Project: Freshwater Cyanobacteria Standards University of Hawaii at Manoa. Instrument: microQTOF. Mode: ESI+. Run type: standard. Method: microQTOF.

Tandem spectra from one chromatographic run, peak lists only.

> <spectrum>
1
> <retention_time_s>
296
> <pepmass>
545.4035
182.893, 3%
221.137, 3%
244.951, 4%
269.009, 3%
299.200, 5%
301.011, 3%
302.207, 4%
316.932, 3%
344.800, 3%
346.780, 7%
346.981, 3%
381.174, 4%
406.741, 4%
440.064, 5%
487.435, 5%
541.374, 5%
543.091, 13%
545.402, 100%

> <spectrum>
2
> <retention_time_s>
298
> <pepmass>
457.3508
262.112, 3%
290.151, 4%
319.217, 4%
340.329, 3%
371.173, 3%
372.169, 3%
373.159, 5%
374.323, 5%
376.316, 20%
377.350, 3%
378.317, 6%
398.262, 4%
416.284, 5%
454.326, 4%
454.760, 3%
454.945, 4%
455.277, 3%
457.349, 100%

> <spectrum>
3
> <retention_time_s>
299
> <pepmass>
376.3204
272.912, 4%
321.156, 3%
333.263, 8%
339.189, 7%
374.163, 10%
376.322, 100%

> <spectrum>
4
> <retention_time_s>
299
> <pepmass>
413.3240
201.109, 8%
232.105, 7%
246.920, 7%
268.998, 6%
333.240, 6%
363.999, 4%
371.163, 31%
372.177, 14%
373.158, 6%
374.163, 2%
374.743, 2%
411.163, 2%
411.460, 2%
413.327, 100%

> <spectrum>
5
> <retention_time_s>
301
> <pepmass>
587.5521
184.898, 2%
194.111, 2%
261.895, 2%
269.005, 2%
271.020, 2%
287.173, 2%
288.243, 2%
327.170, 3%
339.162, 5%
400.339, 2%
424.912, 2%
430.224, 2%
482.326, 2%
521.186, 2%
526.921, 2%
568.369, 2%
585.359, 2%
587.553, 100%

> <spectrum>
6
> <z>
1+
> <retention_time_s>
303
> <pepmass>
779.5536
217.108, 5%
244.951, 5%
269.009, 5%
366.843, 5%
367.815, 4%
395.279, 4%
448.839, 7%
453.175, 9%
454.149, 5%
535.174, 8%
559.129, 7%
583.930, 6%
592.665, 4%
594.871, 4%
641.959, 5%
722.492, 6%
736.974, 4%
779.552, 100%

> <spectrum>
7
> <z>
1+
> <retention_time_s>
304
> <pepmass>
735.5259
184.119, 2%
184.890, 3%
244.956, 2%
269.008, 2%
344.907, 2%
348.899, 3%
349.289, 2%
358.112, 2%
428.784, 1%
430.899, 1%
487.245, 1%
493.322, 2%
598.109, 1%
629.039, 1%
641.923, 2%
650.416, 2%
663.948, 2%
735.524, 100%

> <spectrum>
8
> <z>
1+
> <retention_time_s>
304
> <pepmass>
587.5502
187.988, 2%
206.158, 2%
215.047, 1%
216.892, 1%
236.172, 1%
249.169, 1%
266.932, 1%
284.941, 2%
339.165, 2%
348.908, 2%
366.801, 1%
525.882, 1%
558.027, 2%
559.031, 2%
565.879, 2%
570.407, 1%
584.387, 1%
587.549, 100%

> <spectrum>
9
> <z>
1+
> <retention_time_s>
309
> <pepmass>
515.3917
116.904, 1%
252.166, 1%
309.240, 1%
319.080, 1%
332.414, 1%
337.711, 1%
347.076, 1%
371.160, 1%
376.720, 1%
390.364, 1%
444.379, 1%
459.394, 1%
467.849, 1%
473.290, 1%
512.129, 1%
512.337, 1%
513.699, 1%
515.393, 100%

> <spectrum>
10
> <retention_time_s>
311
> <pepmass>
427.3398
228.892, 1%
229.104, 1%
284.823, 1%
296.352, 1%
345.037, 1%
349.170, 1%
357.136, 1%
366.960, 1%
385.183, 12%
386.178, 4%
387.192, 2%
396.293, 1%
403.201, 1%
415.140, 1%
424.847, 1%
425.123, 1%
425.301, 2%
427.340, 100%

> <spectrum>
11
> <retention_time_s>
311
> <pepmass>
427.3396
233.983, 4%
244.273, 6%
282.279, 4%
327.251, 4%
343.901, 2%
345.286, 4%
349.205, 4%
355.163, 6%
355.259, 3%
371.160, 3%
376.744, 3%
380.266, 4%
384.729, 2%
385.179, 40%
386.175, 12%
387.175, 4%
425.280, 4%
427.340, 100%

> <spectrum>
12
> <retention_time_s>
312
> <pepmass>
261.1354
152.798, 9%
258.820, 5%
261.133, 100%

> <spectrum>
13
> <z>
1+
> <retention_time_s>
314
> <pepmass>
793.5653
227.207, 1%
283.115, 1%
303.128, 1%
329.133, 1%
352.022, 1%
439.342, 1%
441.161, 1%
457.224, 1%
630.431, 1%
631.439, 1%
677.435, 1%
678.813, 1%
700.474, 1%
745.513, 1%
777.953, 1%
790.590, 1%
791.481, 2%
793.567, 100%

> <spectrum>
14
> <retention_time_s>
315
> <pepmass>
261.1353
259.939, 5%
261.132, 100%
261.379, 6%

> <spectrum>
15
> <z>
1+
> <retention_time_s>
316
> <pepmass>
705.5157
305.173, 1%
327.078, 1%
352.417, 1%
439.211, 1%
495.270, 1%
529.866, 1%
543.102, 1%
544.095, 1%
545.102, 1%
551.334, 2%
607.394, 1%
631.648, 1%
663.469, 2%
664.474, 1%
695.909, 1%
700.457, 1%
704.009, 1%
705.516, 100%

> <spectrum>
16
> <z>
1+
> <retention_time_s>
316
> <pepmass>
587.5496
217.118, 1%
259.220, 2%
300.901, 2%
311.328, 2%
343.133, 1%
357.148, 2%
386.181, 2%
465.260, 2%
526.496, 1%
529.881, 1%
544.671, 2%
547.904, 1%
548.919, 2%
567.473, 1%
584.398, 2%
585.055, 1%
585.385, 5%
587.551, 100%

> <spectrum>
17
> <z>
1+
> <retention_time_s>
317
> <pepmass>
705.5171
204.924, 3%
393.873, 3%
439.209, 3%
495.264, 6%
543.074, 4%
551.318, 5%
552.329, 8%
561.068, 3%
607.394, 14%
616.662, 3%
621.429, 4%
633.411, 3%
634.824, 3%
662.470, 3%
663.452, 10%
701.487, 6%
703.493, 5%
705.518, 100%

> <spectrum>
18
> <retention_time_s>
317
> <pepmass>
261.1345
199.360, 9%
261.135, 100%

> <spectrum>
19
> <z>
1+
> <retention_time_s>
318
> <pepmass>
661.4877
327.078, 1%
328.751, 2%
381.308, 2%
384.142, 2%
390.994, 2%
441.231, 3%
481.277, 2%
497.277, 8%
509.278, 2%
519.253, 6%
520.261, 3%
545.087, 2%
588.421, 1%
605.356, 2%
607.405, 2%
622.947, 3%
659.552, 2%
661.489, 100%

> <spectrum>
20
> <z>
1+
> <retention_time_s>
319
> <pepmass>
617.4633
159.126, 2%
287.033, 2%
331.938, 2%
416.961, 2%
461.350, 2%
478.860, 2%
497.281, 5%
498.283, 2%
517.859, 2%
519.257, 4%
520.269, 2%
537.317, 2%
543.377, 3%
544.819, 2%
614.435, 3%
615.442, 4%
615.581, 6%
617.463, 100%

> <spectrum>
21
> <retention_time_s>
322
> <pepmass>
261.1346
105.024, 2%
259.189, 6%
261.133, 100%

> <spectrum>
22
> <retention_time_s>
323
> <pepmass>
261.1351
259.127, 6%
259.220, 8%
261.135, 100%

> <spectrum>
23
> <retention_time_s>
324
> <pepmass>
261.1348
259.579, 2%
261.136, 100%

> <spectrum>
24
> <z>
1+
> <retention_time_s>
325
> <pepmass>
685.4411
189.082, 3%
251.196, 3%
259.990, 3%
311.115, 3%
371.141, 2%
443.225, 2%
482.172, 3%
543.096, 8%
544.099, 3%
548.516, 2%
560.433, 2%
633.860, 3%
637.493, 2%
662.273, 4%
664.441, 2%
683.441, 11%
683.571, 4%
685.436, 100%

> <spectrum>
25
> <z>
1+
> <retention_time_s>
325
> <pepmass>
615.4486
225.079, 3%
282.279, 4%
311.298, 5%
329.243, 6%
331.230, 3%
336.132, 3%
402.996, 4%
428.863, 4%
441.335, 3%
511.106, 4%
525.400, 4%
545.906, 3%
565.910, 4%
580.361, 3%
611.918, 3%
612.916, 6%
613.427, 9%
615.447, 100%

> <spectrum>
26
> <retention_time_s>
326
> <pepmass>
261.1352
245.101, 17%
261.134, 100%

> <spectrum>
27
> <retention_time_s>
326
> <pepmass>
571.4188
197.125, 5%
250.146, 4%
259.127, 4%
295.003, 4%
311.295, 6%
322.918, 5%
378.838, 3%
476.858, 6%
482.116, 6%
483.349, 6%
487.112, 5%
492.883, 4%
493.081, 5%
512.144, 4%
568.443, 10%
569.322, 8%
569.405, 5%
571.412, 100%

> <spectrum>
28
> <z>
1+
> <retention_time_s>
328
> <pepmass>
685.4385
296.077, 2%
297.120, 1%
380.764, 2%
421.163, 1%
427.215, 1%
497.251, 2%
531.349, 1%
543.071, 3%
544.127, 1%
545.102, 2%
596.297, 1%
642.427, 1%
649.702, 1%
663.455, 1%
679.261, 1%
682.563, 1%
683.431, 4%
685.441, 100%

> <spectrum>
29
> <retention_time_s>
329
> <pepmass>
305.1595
212.242, 11%
305.159, 100%

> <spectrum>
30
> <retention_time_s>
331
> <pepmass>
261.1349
205.088, 17%
246.120, 12%
261.133, 100%
